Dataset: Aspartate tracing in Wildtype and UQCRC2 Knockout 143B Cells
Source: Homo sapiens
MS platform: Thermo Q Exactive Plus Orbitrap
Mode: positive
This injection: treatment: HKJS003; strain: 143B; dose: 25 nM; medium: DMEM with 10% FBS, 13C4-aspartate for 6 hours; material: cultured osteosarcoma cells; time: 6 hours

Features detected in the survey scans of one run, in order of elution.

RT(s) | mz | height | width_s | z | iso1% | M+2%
10 | 364.226 | 3.2e4 | 31 | - | - | -
10 | 384.221 | 2.4e4 | 7 | - | - | -
12 | 153.102 | 2.7e4 | 9 | - | - | -
12 | 402.321 | 2.5e4 | 10 | - | - | -
12 | 182.154 | 2.3e4 | 7 | - | - | -
13 | 224.044 | 3.5e4 | 12 | - | - | -
13 | 143.039 | 3.4e4 | 7 | - | - | -
13 | 115.054 | 2.7e4 | 13 | - | - | -
15 | 936.564 | 2.7e4 | 10 | - | - | -
18 | 484.383 | 3.8e4 | 15 | - | - | -
18 | 173.155 | 2.7e4 | 15 | - | - | -
18 | 431.383 | 2.3e4 | 7 | - | - | -
19 | 203.121 | 2.4e5 | 6 | - | - | -
19 | 258.196 | 2.4e5 | 6 | - | - | -
19 | 153.138 | 2.1e5 | 20 | - | - | -
19 | 157.170 | 1.7e5 | 41 | - | - | -
19 | 198.106 | 1.7e5 | 26 | - | - | -
19 | 161.107 | 1.2e5 | 10 | - | - | -
19 | 198.196 | 6.9e4 | 9 | - | - | -
19 | 296.170 | 4.4e4 | 47 | - | - | -
19 | 573.357 | 3.7e4 | 16 | - | - | -
19 | 121.065 | 3.4e4 | 35 | - | - | -
19 | 716.435 | 3.2e4 | 15 | - | - | -
19 | 165.091 | 2.9e4 | 7 | - | - | -
20 | 159.157 | 2.8e4 | 9 | - | - | -
22 | 138.128 | 2.8e4 | 19 | - | - | -
22 | 445.164 | 2.5e4 | 12 | - | - | -
23 | 256.175 | 3.9e4 | 29 | - | - | -
23 | 183.101 | 3.9e4 | 70 | - | - | -
25 | 74.095 | 8.4e4 | 34 | - | - | -
26 | 126.066 | 3.5e4 | 29 | - | - | -
26 | 151.075 | 3.1e4 | 13 | - | - | -
26 | 152.143 | 3.0e4 | 25 | - | - | -
28 | 212.087 | 9.4e4 | 80 | - | - | -
28 | 212.105 | 7.6e4 | 60 | - | - | -
28 | 222.149 | 4.0e4 | 58 | - | - | -
28 | 163.123 | 3.6e4 | 16 | - | - | -
28 | 102.055 | 3.3e4 | 38 | - | - | -
28 | 637.467 | 3.2e4 | 12 | - | - | -
28 | 82.066 | 3.0e4 | 7 | - | - | -
28 | 788.477 | 3.0e4 | 12 | - | - | -
28 | 93.041 | 2.8e4 | 20 | - | - | -
28 | 593.441 | 2.7e4 | 12 | - | - | -
29 | 543.339 | 4.7e4 | 61 | - | - | -
29 | 220.169 | 4.0e4 | 26 | - | - | -
29 | 73.029 | 4.0e4 | 76 | - | - | -
29 | 892.538 | 3.2e4 | 20 | - | - | -
29 | 143.081 | 2.7e4 | 13 | - | - | -
31 | 209.107 | 1.1e5 | 15 | - | - | -
31 | 545.460 | 4.0e4 | 71 | - | - | -
31 | 168.123 | 3.9e4 | 26 | - | - | -
31 | 452.279 | 3.0e4 | 31 | - | - | -
31 | 295.226 | 2.8e4 | 10 | - | - | -
32 | 101.108 | 2.5e5 | 26 | - | - | -
32 | 105.111 | 1.0e5 | 15 | - | - | -
32 | 290.074 | 7.6e4 | 22 | - | - | -
32 | 396.331 | 4.1e4 | 70 | - | - | -
32 | 615.454 | 3.7e4 | 10 | - | - | -
32 | 316.284 | 3.2e4 | 12 | - | - | -
34 | 476.306 | 3.8e4 | 64 | - | - | -
34 | 90.018 | 3.3e4 | 23 | - | - | -
34 | 106.086 | 3.1e4 | 29 | - | - | -
35 | 352.182 | 2.1e5 | 16 | 1 | 20 | -
35 | 170.165 | 2.1e5 | 19 | - | - | -
35 | 211.126 | 5.7e4 | 41 | - | - | -
35 | 170.137 | 5.6e4 | 45 | - | - | -
35 | 257.164 | 4.4e4 | 20 | - | - | -
35 | 216.152 | 4.4e4 | 22 | - | - | -
35 | 282.191 | 4.3e4 | 18 | - | - | -
35 | 340.196 | 4.3e4 | 18 | - | - | -
35 | 201.142 | 4.2e4 | 10 | - | - | -
35 | 305.283 | 3.9e4 | 10 | - | - | -
35 | 187.107 | 3.7e4 | 13 | - | - | -
35 | 242.175 | 3.5e4 | 48 | - | - | -
35 | 177.091 | 2.9e4 | 23 | - | - | -
35 | 262.180 | 2.7e4 | 16 | - | - | -
37 | 836.767 | 3.0e4 | 18 | - | - | -
38 | 852.798 | 4.9e4 | 50 | - | - | -
38 | 565.352 | 3.6e4 | 48 | - | - | -
38 | 122.060 | 2.9e4 | 16 | - | - | -
38 | 224.044 | 2.9e4 | 6 | - | - | -
38 | 316.175 | 2.5e4 | 10 | - | - | -
39 | 408.244 | 4.7e4 | 18 | - | - | -
39 | 212.081 | 3.8e4 | 61 | - | - | -
39 | 902.813 | 2.9e4 | 12 | - | - | -
41 | 120.089 | 3.9e4 | 51 | - | - | -
41 | 440.357 | 3.7e4 | 45 | - | - | -
41 | 101.071 | 3.0e4 | 16 | - | - | -
41 | 195.088 | 3.0e4 | 35 | - | - | -
41 | 488.394 | 2.9e4 | 18 | - | - | -
42 | 103.956 | 1.9e5 | 7 | - | - | -
42 | 382.041 | 1.1e5 | 25 | - | - | -
42 | 267.195 | 3.8e4 | 42 | - | - | -
42 | 157.097 | 3.5e4 | 7 | - | - | -
42 | 268.175 | 2.7e4 | 9 | - | - | -
44 | 179.091 | 4.3e4 | 71 | - | - | -
44 | 115.054 | 3.1e4 | 31 | - | - | -
44 | 448.362 | 2.6e4 | 15 | - | - | -
45 | 256.175 | 4.1e4 | 35 | - | - | -
45 | 152.100 | 3.5e4 | 55 | - | - | -
45 | 110.097 | 3.1e4 | 10 | - | - | -
45 | 227.127 | 2.7e4 | 15 | - | - | -
47 | 210.028 | 3.7e4 | 69 | - | - | -
47 | 316.284 | 3.0e4 | 32 | - | - | -
47 | 484.383 | 2.8e4 | 6 | - | - | -
48 | 437.164 | 6.1e4 | 50 | - | - | -
48 | 227.175 | 2.6e4 | 10 | - | - | -
50 | 149.013 | 4.3e4 | 36 | - | - | -
50 | 177.127 | 3.8e4 | 9 | - | - | -
50 | 192.175 | 3.5e4 | 9 | - | - | -
50 | 178.159 | 3.3e4 | 9 | - | - | -
51 | 177.112 | 4.8e4 | 70 | - | - | -
51 | 130.164 | 3.6e4 | 29 | - | - | -
51 | 249.185 | 3.2e4 | 29 | - | - | -
51 | 278.247 | 2.9e4 | 13 | - | - | -
51 | 144.065 | 2.8e4 | 7 | - | - | -
51 | 499.313 | 2.8e4 | 12 | - | - | -
53 | 223.169 | 3.1e4 | 39 | - | - | -
53 | 148.097 | 2.9e4 | 34 | - | - | -
54 | 220.169 | 3.7e4 | 22 | - | - | -
54 | 121.101 | 3.3e4 | 64 | - | - | -
55 | 308.279 | 4.1e4 | 66 | - | - | -
55 | 122.060 | 3.9e4 | 15 | - | - | -
55 | 144.102 | 3.6e4 | 45 | - | - | -
55 | 85.076 | 3.5e4 | 23 | - | - | -
55 | 240.180 | 2.9e4 | 9 | - | - | -
55 | 224.044 | 2.6e4 | 7 | - | - | -
57 | 672.409 | 3.1e4 | 12 | - | - | -
57 | 139.086 | 3.0e4 | 10 | - | - | -
58 | 271.226 | 3.8e4 | 15 | - | - | -
58 | 458.383 | 3.5e4 | 20 | - | - | -
58 | 587.365 | 3.2e4 | 38 | - | - | -
58 | 199.177 | 2.9e4 | 12 | - | - | -
58 | 168.123 | 2.9e4 | 28 | - | - | -
58 | 282.279 | 2.8e4 | 31 | - | - | -
58 | 295.226 | 2.7e4 | 15 | - | - | -
60 | 220.133 | 4.0e4 | 48 | - | - | -
60 | 904.828 | 3.2e4 | 15 | - | - | -
60 | 206.190 | 3.0e4 | 25 | - | - | -
60 | 213.112 | 2.4e4 | 15 | - | - | -
61 | 130.164 | 5.1e4 | 26 | - | - | -
61 | 148.076 | 4.3e4 | 64 | - | - | -
61 | 124.039 | 3.7e4 | 50 | - | - | -
63 | 105.954 | 9.6e4 | 16 | - | - | -
63 | 126.066 | 2.9e4 | 23 | - | - | -
63 | 140.070 | 2.7e4 | 12 | - | - | -
63 | 223.096 | 2.7e4 | 12 | - | - | -
64 | 193.002 | 4.6e4 | 70 | - | - | -
64 | 165.102 | 3.6e4 | 41 | - | - | -
64 | 134.071 | 2.9e4 | 19 | - | - | -
64 | 235.913 | 2.8e4 | 19 | - | - | -
64 | 838.782 | 2.7e4 | 12 | - | - | -
66 | 235.080 | 4.6e4 | 58 | - | - | -
66 | 222.185 | 3.9e4 | 41 | - | - | -
66 | 159.157 | 3.2e4 | 45 | - | - | -
66 | 284.206 | 3.1e4 | 13 | - | - | -
66 | 684.201 | 2.8e4 | 29 | - | - | -
67 | 127.112 | 3.4e4 | 26 | - | - | -
67 | 210.112 | 3.3e4 | 15 | - | - | -
67 | 193.159 | 3.0e4 | 10 | - | - | -
69 | 435.167 | 2.4e5 | 9 | - | - | -
69 | 256.169 | 2.2e5 | 6 | - | - | -
69 | 352.182 | 1.9e5 | 7 | - | - | -
69 | 191.085 | 1.7e5 | 9 | - | - | -
69 | 208.181 | 8.7e4 | 31 | - | - | -
69 | 202.122 | 6.5e4 | 35 | - | - | -
69 | 389.177 | 5.5e4 | 22 | - | - | -
69 | 214.159 | 4.1e4 | 16 | - | - | -
69 | 296.170 | 4.0e4 | 15 | - | - | -
69 | 187.107 | 4.0e4 | 26 | - | - | -
69 | 185.128 | 3.8e4 | 20 | - | - | -
69 | 147.055 | 3.8e4 | 23 | - | - | -
69 | 123.092 | 3.3e4 | 15 | - | - | -
69 | 458.383 | 3.1e4 | 13 | - | - | -
69 | 148.133 | 2.9e4 | 9 | - | - | -
69 | 262.180 | 2.8e4 | 10 | - | - | -
70 | 181.122 | 4.0e4 | 70 | - | - | -
70 | 125.096 | 3.4e4 | 19 | - | - | -
70 | 195.138 | 3.4e4 | 18 | - | - | -
70 | 156.981 | 2.9e4 | 19 | - | - | -
70 | 157.097 | 2.9e4 | 18 | - | - | -
70 | 173.156 | 2.9e4 | 12 | - | - | -
70 | 377.228 | 2.4e4 | 15 | - | - | -
72 | 445.164 | 4.6e4 | 44 | - | - | -
72 | 132.065 | 4.0e4 | 25 | - | - | -
72 | 304.190 | 4.0e4 | 13 | - | - | -
72 | 758.220 | 3.1e4 | 9 | - | - | -
73 | 128.954 | 4.2e4 | 34 | - | - | -
73 | 760.461 | 3.3e4 | 10 | - | - | -
73 | 183.070 | 2.8e4 | 20 | - | - | -
73 | 560.470 | 2.4e4 | 7 | - | - | -
74 | 130.154 | 7.4e4 | 31 | - | - | -
74 | 193.095 | 4.1e4 | 58 | - | - | -
74 | 517.428 | 3.8e4 | 41 | - | - | -
76 | 146.165 | 5.5e4 | 36 | - | - | -
76 | 260.193 | 4.1e4 | 47 | - | - | -
76 | 126.055 | 3.2e4 | 9 | - | - | -
76 | 286.958 | 3.2e4 | 15 | - | - | -
76 | 295.226 | 3.1e4 | 9 | - | - | -
76 | 177.127 | 2.8e4 | 15 | - | - | -
77 | 213.123 | 4.3e4 | 69 | - | - | -
77 | 267.195 | 3.7e4 | 20 | - | - | -
77 | 178.159 | 3.3e4 | 12 | - | - | -
77 | 227.128 | 2.8e4 | 19 | - | - | -
77 | 364.226 | 2.6e4 | 23 | - | - | -
79 | 126.128 | 3.6e4 | 20 | - | - | -
79 | 615.454 | 3.6e4 | 13 | - | - | -
79 | 185.082 | 3.2e4 | 32 | - | - | -
79 | 98.072 | 3.1e4 | 18 | - | - | -
80 | 168.102 | 3.6e4 | 29 | - | - | -
80 | 251.070 | 3.6e4 | 10 | - | - | -
80 | 233.914 | 3.4e4 | 12 | - | - | -
80 | 192.102 | 2.8e4 | 32 | - | - | -
82 | 130.164 | 6.4e4 | 16 | - | - | -
85 | 625.518 | 2.7e5 | 7 | 1 | 42 | -
85 | 385.273 | 2.5e5 | 9 | 1 | 24 | -
85 | 577.518 | 2.2e5 | 9 | - | - | -
85 | 520.508 | 2.2e5 | 9 | - | - | -
85 | 902.573 | 2.0e5 | 7 | 1 | 56 | -
85 | 339.289 | 2.0e5 | 9 | - | - | -
85 | 838.558 | 1.8e5 | 7 | 1 | 49 | -
85 | 887.562 | 1.5e5 | 7 | 1 | 70 | -
85 | 836.543 | 1.4e5 | 7 | - | - | -
85 | 599.503 | 1.3e5 | 7 | - | - | -
85 | 603.534 | 1.3e5 | 7 | - | - | -
85 | 762.529 | 1.2e5 | 6 | - | - | -
85 | 885.547 | 1.1e5 | 6 | - | - | -
85 | 531.407 | 1.1e5 | 7 | - | - | -
85 | 536.503 | 1.1e5 | 7 | - | - | -
85 | 788.545 | 1.1e5 | 9 | - | - | -
85 | 313.273 | 1.1e5 | 10 | - | - | -
85 | 700.572 | 8.4e4 | 6 | - | - | -
86 | 369.351 | 2.1e5 | 12 | - | - | -
86 | 680.480 | 2.0e5 | 9 | - | - | -
86 | 350.206 | 1.6e5 | 9 | - | - | -
86 | 840.571 | 1.3e5 | 9 | 1 | 50 | -
86 | 878.569 | 1.2e5 | 7 | 1 | 53 | -
86 | 884.613 | 1.2e5 | 16 | - | - | -
86 | 764.521 | 1.2e5 | 10 | - | - | -
86 | 487.297 | 1.0e5 | 9 | - | - | -
86 | 576.410 | 9.5e4 | 9 | - | - | -
86 | 828.552 | 9.1e4 | 9 | - | - | -
86 | 464.373 | 8.2e4 | 6 | - | - | -
86 | 130.154 | 7.2e4 | 41 | - | - | -
86 | 560.385 | 7.0e4 | 7 | - | - | -
86 | 574.365 | 6.9e4 | 7 | - | - | -
86 | 774.540 | 5.6e4 | 6 | - | - | -
88 | 434.779 | 2.6e5 | 9 | 2 | 42 | -
88 | 290.189 | 2.3e5 | 10 | 3 | 64 | -
88 | 89.842 | 2.1e5 | 6 | - | - | -
88 | 81.394 | 2.1e5 | 6 | - | - | -
88 | 87.399 | 2.1e5 | 7 | - | - | -
88 | 84.285 | 2.0e5 | 6 | - | - | -
88 | 880.583 | 1.9e5 | 9 | 1 | 68 | -
88 | 86.951 | 1.8e5 | 9 | - | - | -
88 | 84.619 | 1.7e5 | 20 | - | - | -
88 | 882.598 | 1.5e5 | 10 | 1 | 51 | -
88 | 728.521 | 1.1e5 | 10 | - | - | -
88 | 764.557 | 1.1e5 | 12 | - | - | -
88 | 716.522 | 1.1e5 | 13 | - | - | -
88 | 431.384 | 1.0e5 | 7 | - | - | -
88 | 620.436 | 1.0e5 | 7 | - | - | -
88 | 738.542 | 8.5e4 | 9 | - | - | -
88 | 383.330 | 6.5e4 | 7 | - | - | -
89 | 754.536 | 2.6e5 | 13 | 1 | 61 | -
89 | 678.506 | 2.1e5 | 13 | 1 | 41 | -
89 | 778.536 | 2.0e5 | 10 | 1 | 55 | -
89 | 740.521 | 1.8e5 | 12 | 1 | 56 | -
89 | 790.569 | 1.8e5 | 14 | 1 | 58 | -
89 | 89.618 | 1.3e5 | 12 | - | - | -
89 | 256.850 | 1.2e5 | 7 | - | - | -
89 | 818.567 | 7.4e4 | 9 | - | - | -
89 | 89.730 | 6.8e4 | 6 | - | - | -
89 | 722.509 | 6.3e4 | 12 | - | - | -
89 | 556.441 | 4.9e4 | 10 | - | - | -
90 | 860.614 | 2.6e5 | 14 | 1 | 48 | -
90 | 84.507 | 2.2e5 | 16 | - | - | -
90 | 798.597 | 1.9e5 | 17 | - | - | -
90 | 690.540 | 1.7e5 | 19 | - | - | -
90 | 87.511 | 1.5e5 | 7 | - | - | -
90 | 822.598 | 1.4e5 | 13 | 1 | 59 | -
90 | 84.396 | 1.3e5 | 7 | - | - | -
90 | 664.527 | 1.3e5 | 14 | - | - | -
90 | 742.536 | 1.2e5 | 12 | - | - | -
90 | 790.534 | 1.0e5 | 9 | - | - | -
90 | 89.954 | 1.0e5 | 12 | - | - | -
90 | 92.509 | 9.4e4 | 12 | - | - | -
90 | 87.063 | 9.1e4 | 12 | - | - | -
90 | 90.178 | 7.2e4 | 13 | - | - | -
90 | 92.733 | 7.1e4 | 12 | - | - | -
90 | 709.546 | 6.7e4 | 9 | - | - | -
90 | 420.331 | 5.2e4 | 12 | - | - | -
92 | 101.108 | 2.2e5 | 12 | - | - | -
92 | 778.573 | 2.0e5 | 13 | 1 | 48 | -
92 | 675.542 | 1.9e5 | 14 | 1 | 41 | -
92 | 87.176 | 1.8e5 | 14 | - | - | -
92 | 90.066 | 1.4e5 | 16 | - | - | -
92 | 776.555 | 1.4e5 | 16 | 1 | 49 | -
92 | 863.634 | 1.3e5 | 16 | - | - | -
92 | 692.522 | 1.3e5 | 14 | - | - | -
92 | 81.506 | 1.3e5 | 14 | - | - | -
92 | 78.504 | 1.2e5 | 16 | - | - | -
92 | 610.183 | 1.1e5 | 12 | - | - | -
92 | 820.582 | 1.0e5 | 14 | 1 | 69 | -
92 | 85.398 | 9.0e4 | 16 | - | - | -
92 | 87.287 | 7.8e4 | 14 | - | - | -
92 | 505.411 | 7.4e4 | 19 | - | - | -
93 | 322.193 | 1.1e5 | 16 | - | - | -
93 | 125.000 | 8.1e4 | 22 | - | - | -
93 | 88.289 | 7.2e4 | 13 | - | - | -
95 | 742.573 | 1.7e5 | 19 | 1 | 61 | -
95 | 691.545 | 8.0e4 | 10 | - | - | -
95 | 450.351 | 7.8e4 | 23 | - | - | -
95 | 585.374 | 6.5e4 | 13 | - | - | -
95 | 79.841 | 6.2e4 | 10 | - | - | -
96 | 862.630 | 2.3e5 | 19 | - | - | -
96 | 824.650 | 2.2e5 | 29 | 1 | 50 | -
96 | 864.645 | 2.2e5 | 20 | 1 | 51 | -
96 | 243.684 | 2.1e5 | 20 | - | - | -
96 | 732.586 | 1.8e5 | 25 | 1 | 53 | -
96 | 87.511 | 1.8e5 | 14 | - | - | -
96 | 780.588 | 1.7e5 | 19 | 1 | 51 | -
96 | 81.618 | 1.6e5 | 19 | - | - | -
96 | 78.174 | 1.6e5 | 19 | - | - | -
96 | 689.558 | 1.2e5 | 20 | - | - | -
96 | 84.732 | 9.9e4 | 17 | - | - | -
96 | 799.601 | 8.7e4 | 17 | - | - | -
96 | 824.613 | 8.2e4 | 17 | - | - | -
96 | 82.952 | 8.0e4 | 16 | - | - | -
96 | 729.589 | 7.5e4 | 13 | - | - | -
96 | 783.606 | 7.5e4 | 13 | - | - | -
96 | 190.144 | 7.4e4 | 17 | - | - | -
96 | 358.367 | 6.8e4 | 30 | - | - | -
96 | 81.730 | 6.4e4 | 17 | - | - | -
96 | 83.067 | 5.7e4 | 19 | - | - | -
96 | 665.530 | 5.6e4 | 9 | - | - | -
96 | 890.660 | 4.4e4 | 10 | - | - | -
98 | 693.561 | 2.2e5 | 20 | - | - | -
98 | 800.614 | 1.9e5 | 26 | 1 | 59 | -
98 | 758.600 | 1.1e5 | 20 | - | - | -
98 | 78.286 | 6.6e4 | 9 | - | - | -
98 | 184.181 | 5.4e4 | 7 | - | - | -
99 | 839.633 | 2.1e5 | 25 | 1 | 51 | -
99 | 524.371 | 2.0e5 | 32 | 1 | 28 | -
99 | 731.605 | 1.5e5 | 16 | - | - | -
99 | 348.201 | 1.1e5 | 20 | - | - | -
99 | 191.085 | 1.0e5 | 14 | - | - | -
99 | 717.590 | 6.8e4 | 10 | - | - | -
99 | 235.205 | 4.9e4 | 14 | - | - | -
99 | 308.279 | 4.6e4 | 17 | - | - | -
101 | 343.198 | 9.9e4 | 17 | - | - | -
101 | 287.148 | 8.2e4 | 19 | - | - | -
101 | 87.623 | 7.6e4 | 28 | - | - | -
102 | 522.355 | 1.5e5 | 25 | - | - | -
102 | 802.627 | 5.4e4 | 10 | - | - | -
102 | 267.195 | 4.9e4 | 13 | - | - | -
103 | 496.339 | 2.5e5 | 32 | - | - | -
103 | 82.956 | 1.2e5 | 27 | - | - | -
103 | 198.106 | 6.3e4 | 10 | - | - | -
103 | 253.216 | 5.5e4 | 25 | - | - | -
105 | 811.665 | 2.0e5 | 35 | 1 | 54 | -
105 | 760.612 | 1.6e5 | 26 | - | - | -
105 | 159.065 | 9.8e4 | 12 | - | - | -
105 | 785.649 | 7.2e4 | 30 | - | - | -
105 | 335.279 | 4.7e4 | 16 | - | - | -
106 | 109.101 | 1.4e5 | 64 | - | - | -
106 | 749.621 | 1.2e5 | 36 | - | - | -
106 | 291.198 | 1.1e5 | 12 | - | - | -
106 | 288.253 | 8.1e4 | 22 | - | - | -
106 | 816.642 | 7.5e4 | 42 | - | - | -
106 | 107.086 | 7.3e4 | 45 | - | - | -
108 | 258.279 | 5.5e4 | 13 | - | - | -
109 | 774.634 | 2.2e5 | 35 | 1 | 48 | -
109 | 121.101 | 1.2e5 | 28 | - | - | -
109 | 367.132 | 1.0e5 | 9 | - | - | -
109 | 195.138 | 9.1e4 | 20 | - | - | -
109 | 105.111 | 7.6e4 | 13 | - | - | -
109 | 155.106 | 7.2e4 | 46 | - | - | -
109 | 175.148 | 7.2e4 | 22 | - | - | -
109 | 139.075 | 6.5e4 | 64 | - | - | -
109 | 211.169 | 6.3e4 | 20 | - | - | -
109 | 209.153 | 6.2e4 | 38 | - | - | -
111 | 300.216 | 2.4e5 | 12 | - | - | -
111 | 255.159 | 2.2e5 | 10 | - | - | -
111 | 219.122 | 1.0e5 | 9 | - | - | -
111 | 497.342 | 9.8e4 | 25 | - | - | -
111 | 111.081 | 9.3e4 | 26 | - | - | -
111 | 193.159 | 8.9e4 | 20 | - | - | -
111 | 123.117 | 8.5e4 | 42 | - | - | -
111 | 422.274 | 6.7e4 | 19 | - | - | -
111 | 249.185 | 5.6e4 | 13 | - | - | -
111 | 127.075 | 3.9e4 | 17 | - | - | -
112 | 272.131 | 1.2e5 | 9 | - | - | -
112 | 426.269 | 9.2e4 | 15 | - | - | -
112 | 165.091 | 5.7e4 | 45 | - | - | -
112 | 125.096 | 5.5e4 | 29 | - | - | -
112 | 273.253 | 5.2e4 | 17 | - | - | -
114 | 97.065 | 1.7e5 | 22 | - | - | -
114 | 214.180 | 9.3e4 | 29 | - | - | -
114 | 520.332 | 8.7e4 | 16 | - | - | -
